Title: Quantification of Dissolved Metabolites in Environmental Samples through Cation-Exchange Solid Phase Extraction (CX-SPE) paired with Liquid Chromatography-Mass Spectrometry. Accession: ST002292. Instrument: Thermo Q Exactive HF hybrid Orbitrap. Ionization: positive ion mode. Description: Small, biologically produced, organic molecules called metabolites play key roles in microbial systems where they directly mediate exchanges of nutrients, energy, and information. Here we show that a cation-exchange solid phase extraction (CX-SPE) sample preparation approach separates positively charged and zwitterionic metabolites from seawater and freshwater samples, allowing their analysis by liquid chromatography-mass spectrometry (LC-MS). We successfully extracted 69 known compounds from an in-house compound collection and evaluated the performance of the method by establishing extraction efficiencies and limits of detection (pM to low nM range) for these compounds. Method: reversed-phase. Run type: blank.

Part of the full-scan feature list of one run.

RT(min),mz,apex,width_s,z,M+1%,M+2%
1.04,495.057,1.6e5,4,-,-,-
1.04,661.962,1.6e5,3,-,-,-
1.04,346.968,1.4e5,4,-,-,-
1.04,315.957,1.3e5,4,-,-,-
1.04,465.986,1.3e5,4,-,-,-
1.04,209.043,1.1e5,2,-,-,-
1.04,370.010,9.5e4,3,-,-,-
1.04,300.988,9.3e4,3,-,-,-
1.04,228.123,5.0e5,3,-,-,-
1.04,243.105,2.5e5,17,-,-,-
1.04,345.991,2.4e5,4,-,-,-
1.04,311.493,1.9e5,3,-,-,-
1.04,174.149,1.3e5,3,-,-,-
1.04,314.950,1.2e5,4,-,-,-
1.04,343.007,1.2e5,4,-,-,-
1.04,203.012,1.0e5,1,-,-,-
1.04,283.133,9.7e4,2,-,-,-
1.04,323.503,9.3e4,3,-,-,-
1.04,236.038,8.7e4,1,-,-,-
1.05,226.144,5.8e5,4,1,12,-
1.05,141.034,3.6e5,2,-,-,-
1.05,125.060,3.2e5,3,-,-,-
1.05,272.092,1.7e5,2,-,-,-
1.05,154.123,1.6e5,3,-,-,-
1.05,170.104,1.1e5,2,-,-,-
1.05,188.074,9.8e4,1,-,-,-
1.05,174.124,8.5e4,3,-,-,-
1.05,543.025,8.4e4,3,-,-,-
1.05,142.123,5.9e5,4,-,-,-
1.05,154.050,3.5e5,3,-,-,-
1.05,113.024,2.8e5,3,-,-,-
1.05,194.045,2.1e5,4,-,-,-
1.05,245.084,1.7e5,3,-,-,-
1.05,193.061,8.9e4,2,-,-,-
1.06,137.071,2.6e5,2,-,-,-
1.06,398.022,1.8e5,2,-,-,-
1.06,128.036,9.7e4,3,-,-,-
1.06,233.121,5.0e5,3,-,-,-
1.06,99.045,4.6e5,3,-,-,-
1.06,141.066,2.0e5,3,-,-,-
1.06,196.028,1.5e5,2,-,-,-
1.07,232.154,1.5e5,4,-,-,-
1.07,200.071,1.0e5,2,-,-,-
1.07,211.108,9.7e4,8,-,-,-
1.07,182.118,3.7e5,9,-,-,-
1.07,133.086,3.2e5,2,-,-,-
1.07,177.112,2.0e5,2,-,-,-
1.07,590.036,1.7e5,2,-,-,-
1.07,261.181,1.4e5,4,-,-,-
1.07,264.123,1.3e5,14,-,-,-
1.07,279.075,1.1e5,2,-,-,-
1.08,123.539,5.0e5,3,-,-,-
1.08,453.069,3.0e5,2,-,-,-
1.08,132.102,2.3e5,3,-,-,-
1.08,112.076,2.1e5,4,-,-,-
1.08,114.534,2.0e5,2,-,-,-
1.08,147.056,1.7e5,2,-,-,-
1.08,272.027,1.7e5,2,-,-,-
1.08,144.052,1.5e5,2,-,-,-
1.08,232.081,1.4e5,3,-,-,-
1.08,167.068,1.1e5,2,-,-,-
1.08,221.075,9.4e4,2,-,-,-
1.09,228.059,4.8e5,2,-,-,-
1.09,233.038,4.3e5,2,-,-,-
1.09,191.075,4.3e5,2,-,-,-
1.09,126.041,3.6e5,2,-,-,-
1.09,127.021,3.6e5,4,-,-,-
1.09,113.065,3.5e5,2,-,-,-
1.09,179.567,3.5e5,2,-,-,-
1.09,238.180,3.4e5,3,-,-,-
1.09,256.154,3.1e5,8,-,-,-
1.09,115.076,3.0e5,3,-,-,-
1.09,152.128,2.8e5,3,-,-,-
1.09,132.072,2.7e5,2,-,-,-
1.09,254.160,2.6e5,3,-,-,-
1.09,135.102,2.6e5,3,-,-,-
1.09,114.049,2.4e5,2,-,-,-
1.09,269.086,2.3e5,2,-,-,-
1.09,160.133,2.1e5,5,-,-,-
1.09,170.562,2.1e5,2,-,-,-
1.09,189.094,2.0e5,4,-,-,-
1.09,232.583,2.0e5,3,-,-,-
1.09,159.054,1.6e5,3,-,-,-
1.09,205.044,1.6e5,2,-,-,-
1.09,234.077,1.5e5,2,-,-,-
1.09,231.000,1.3e5,2,-,-,-
1.09,308.016,1.2e5,2,-,-,-
1.09,428.015,1.2e5,2,-,-,-
1.09,117.091,1.1e5,4,-,-,-
1.09,246.070,1.0e5,2,-,-,-
1.09,180.159,1.0e5,3,-,-,-
1.09,114.128,1.0e5,2,-,-,-
1.09,209.092,1.0e5,11,-,-,-
1.09,186.076,9.8e4,5,-,-,-
1.09,95.061,9.7e4,2,-,-,-
1.09,157.084,4.1e5,3,-,-,-
1.09,209.102,2.7e5,3,-,-,-
1.09,215.028,2.4e5,2,-,-,-
1.09,231.084,2.3e5,2,-,-,-
1.09,272.149,2.2e5,6,-,-,-
1.09,215.110,1.4e5,3,-,-,-
1.09,135.548,1.2e5,2,-,-,-
1.09,219.054,1.2e5,3,-,-,-
1.09,185.129,9.9e4,5,-,-,-
1.09,184.043,9.5e4,2,-,-,-
1.09,198.076,8.3e4,9,-,-,-
1.10,196.133,4.7e5,4,-,-,-
1.10,191.139,3.3e5,3,-,-,-
1.10,140.071,2.2e5,3,-,-,-
1.10,218.139,2.0e5,3,-,-,-
1.10,116.547,9.3e4,2,-,-,-
1.10,140.034,2.5e5,5,-,-,-
1.10,99.014,9.6e4,6,-,-,-
1.10,181.105,8.3e4,8,-,-,-
1.11,125.036,5.5e5,2,-,-,-
1.11,204.066,8.9e4,2,-,-,-
1.11,322.017,8.5e4,2,-,-,-
1.11,256.100,4.9e5,2,-,-,-
1.11,264.160,3.5e5,3,1,19,-
1.11,218.012,2.9e5,3,-,-,-
1.11,303.126,2.5e5,4,-,-,-
1.11,227.048,1.8e5,2,-,-,-
1.11,239.049,1.7e5,3,-,-,-
1.11,418.063,1.5e5,3,-,-,-
1.11,338.012,1.1e5,2,-,-,-
1.11,104.031,9.7e4,11,-,-,-
1.11,273.116,8.3e4,3,-,-,-
1.12,228.160,3.7e5,6,-,-,-
1.12,258.043,1.4e5,3,-,-,-
1.12,109.092,1.1e5,3,-,-,-
1.12,173.130,3.9e5,3,-,-,-
1.12,186.149,3.3e5,9,-,-,-
1.12,241.017,2.1e5,3,-,-,-
1.12,145.012,1.0e5,2,-,-,-
1.12,130.123,9.7e4,3,-,-,-
1.13,127.125,4.2e5,3,-,-,-
1.13,212.128,3.1e5,6,-,-,-
1.13,168.138,5.6e5,4,1,11,-
1.13,204.123,1.6e5,3,-,-,-
1.13,485.000,1.5e5,4,-,-,-
1.14,322.979,5.5e5,3,1,11,-
1.14,283.990,2.9e5,3,-,-,-
1.14,280.155,2.9e5,6,-,-,-
1.14,469.005,2.5e5,3,-,-,-
1.14,113.060,2.4e5,9,-,-,-
1.14,353.012,1.6e5,3,-,-,-
1.14,297.996,1.4e5,3,-,-,-
1.14,380.974,1.4e5,4,-,-,-
1.14,110.522,1.4e5,6,-,-,-
1.14,318.983,1.2e5,3,-,-,-
1.14,313.024,9.8e4,3,-,-,-
1.14,311.985,9.4e4,3,-,-,-
1.14,290.007,8.2e4,2,-,-,-
1.14,170.118,3.9e5,4,-,-,-
1.14,268.191,3.4e5,4,1,20,-
1.14,168.066,2.6e5,6,-,-,-
1.14,302.001,2.1e5,3,-,-,-
1.14,209.129,1.6e5,3,-,-,-
1.14,312.217,1.5e5,3,-,-,-
1.14,291.029,1.2e5,3,-,-,-
1.14,265.980,9.7e4,3,-,-,-
1.15,186.124,3.1e5,2,-,-,-
1.15,222.076,1.6e5,3,-,-,-
1.15,113.071,1.4e5,3,-,-,-
1.15,139.087,1.4e5,3,-,-,-
1.15,201.124,1.2e5,3,-,-,-
1.15,335.037,8.4e4,2,-,-,-
1.16,132.102,1.7e5,4,-,-,-
1.17,203.110,2.0e5,4,-,-,-
1.17,254.102,1.5e5,3,-,-,-
1.17,260.002,8.8e4,14,-,-,-
1.17,195.077,8.4e4,4,-,-,-
1.17,365.012,8.3e4,8,-,-,-
1.18,280.191,3.0e5,6,-,-,-
1.18,136.076,1.6e5,4,-,-,-
1.18,307.103,1.1e5,3,-,-,-
1.18,236.985,8.8e4,17,-,-,-
1.18,103.087,2.1e5,3,-,-,-
1.19,99.014,1.0e5,4,-,-,-
1.19,174.149,9.2e4,4,-,-,-
1.19,299.164,3.3e5,3,-,-,-
1.19,218.975,2.8e5,18,-,-,-
1.19,279.101,2.2e5,3,-,-,-
1.19,194.081,2.2e5,5,-,-,-
1.19,180.066,1.8e5,6,-,-,-
1.19,110.522,1.2e5,3,-,-,-
1.19,172.108,1.1e5,4,-,-,-
1.19,206.102,9.3e4,5,-,-,-
1.19,316.053,8.6e4,15,-,-,-
1.20,178.086,2.9e5,5,-,-,-
1.20,149.955,9.8e4,3,-,-,-
1.20,151.953,9.2e4,2,-,-,-
1.20,195.959,1.5e5,15,-,-,-
1.20,210.170,1.4e5,3,-,-,-
1.21,165.112,3.2e5,3,-,-,-
1.21,255.944,1.2e5,15,-,-,-
1.21,338.996,1.0e5,4,-,-,-
1.21,187.094,1.0e5,3,-,-,-
1.21,97.029,3.8e5,3,-,-,-
1.21,189.094,2.0e5,5,-,-,-
